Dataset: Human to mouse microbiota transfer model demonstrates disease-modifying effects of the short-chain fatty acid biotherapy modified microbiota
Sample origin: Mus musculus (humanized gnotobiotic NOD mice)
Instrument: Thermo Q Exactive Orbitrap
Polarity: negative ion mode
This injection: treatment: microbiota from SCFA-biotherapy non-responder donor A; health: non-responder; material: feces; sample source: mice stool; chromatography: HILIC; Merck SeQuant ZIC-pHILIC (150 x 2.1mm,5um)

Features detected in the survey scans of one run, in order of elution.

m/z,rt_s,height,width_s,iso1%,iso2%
372.0805,940,2.5e5,16,-,-
167.0348,941,1.0e6,17,10,-
129.0193,941,7.1e5,23,-,-
343.0823,942,4.1e5,25,-,-
471.0849,943,3.4e5,17,-,-
443.1779,944,7.0e5,36,-,-
222.0772,944,3.3e5,16,-,-
260.0234,944,2.6e5,18,-,-
260.0411,944,6.9e5,16,-,-
408.2000,944,2.7e5,23,-,-
432.1740,945,1.3e6,28,-,-
468.1503,945,9.8e5,27,25,53
358.1618,945,9.6e5,16,16,-
284.0892,945,2.3e5,14,-,-
132.0665,946,1.8e6,13,6,-
322.1143,946,5.2e5,21,19,-
251.0557,946,4.3e5,18,-,-
210.0518,946,4.2e5,14,-,-
294.0832,946,2.7e5,20,-,-
405.1148,947,1.0e6,21,-,-
346.0557,947,4.3e5,16,-,-
301.1039,947,3.4e5,28,-,-
280.0686,947,2.6e5,15,-,-
727.1693,947,2.3e5,21,-,-
305.0876,948,1.0e6,16,13,-
154.0510,948,5.1e5,23,-,-
369.1659,948,2.5e5,17,-,-
333.0594,948,2.4e5,15,-,-
134.0471,948,2.0e5,20,-,-
321.1310,949,3.4e5,45,-,-
210.9921,949,2.2e5,15,-,-
163.0400,950,2.7e5,16,-,-
196.0705,950,2.2e5,15,-,-
181.0506,950,2.1e5,17,-,-
204.9810,951,4.7e5,69,-,-
365.0989,951,2.9e5,17,-,-
286.0662,951,2.4e5,16,-,-
215.0561,951,2.2e5,23,-,-
131.0825,952,1.9e6,15,4,-
296.0886,953,9.0e5,26,16,-
212.0443,953,5.1e5,15,-,-
232.0457,953,4.0e5,21,-,-
337.0770,953,2.6e5,17,-,-
382.0924,954,2.1e5,41,-,-
315.1311,955,1.7e6,21,-,-
230.0668,955,3.9e5,20,-,-
433.1933,955,2.4e5,22,-,-
363.0912,955,2.9e5,50,-,-
241.0025,955,2.4e5,40,-,-
104.0352,957,2.4e6,14,5,-
108.0423,957,4.1e5,14,-,-
427.2304,957,2.1e5,17,-,-
339.1079,959,7.4e5,15,13,-
316.1340,959,2.7e5,18,-,-
218.0126,960,8.6e5,17,11,-
349.1615,960,3.8e5,48,-,-
181.0141,960,3.5e5,19,-,-
300.0715,960,3.0e5,19,-,-
322.0444,961,3.1e5,15,24,-
259.1412,961,2.0e5,12,-,-
313.1403,962,6.9e5,26,18,-
323.1343,962,2.3e5,13,-,-
299.1360,964,1.3e6,19,-,-
332.1461,964,3.8e5,39,-,-
473.1503,964,2.8e5,50,-,-
305.0809,965,1.2e6,14,20,-
257.0666,965,1.1e6,25,-,-
255.0508,965,4.2e5,24,-,-
291.0726,965,3.7e5,19,-,-
216.1352,965,2.9e5,17,-,-
229.0465,965,2.3e5,16,-,-
317.1472,966,3.5e5,14,-,-
228.1715,966,3.4e5,18,-,-
217.0355,966,2.5e5,24,-,-
119.5054,966,2.1e5,12,-,-
232.0284,967,1.9e6,17,10,5
268.0858,967,6.7e5,15,18,-
128.0175,967,3.7e5,16,-,-
351.0869,967,2.2e5,18,-,-
175.0247,968,2.2e6,27,9,-
116.0174,968,4.4e5,16,-,-
240.0511,969,4.5e5,18,-,-
204.9131,969,4.2e5,139,-,-
293.0451,969,4.1e5,14,-,-
281.1256,969,3.7e5,14,-,-
301.1165,969,3.0e5,18,-,-
359.0616,970,8.4e5,17,-,-
240.0182,970,7.4e5,17,-,-
258.0604,970,2.6e5,26,-,-
223.0458,971,6.7e5,23,-,-
321.0872,971,5.1e5,18,-,-
212.0232,971,4.6e5,15,-,-
289.1399,971,4.1e5,22,-,-
219.0619,972,2.3e5,14,-,-
286.0602,973,4.2e5,17,-,-
221.0124,973,2.9e5,14,-,-
380.0674,973,2.2e5,28,-,-
218.0668,974,7.9e5,16,10,-
713.4732,974,6.8e5,143,-,-
259.1296,974,2.3e5,12,-,-
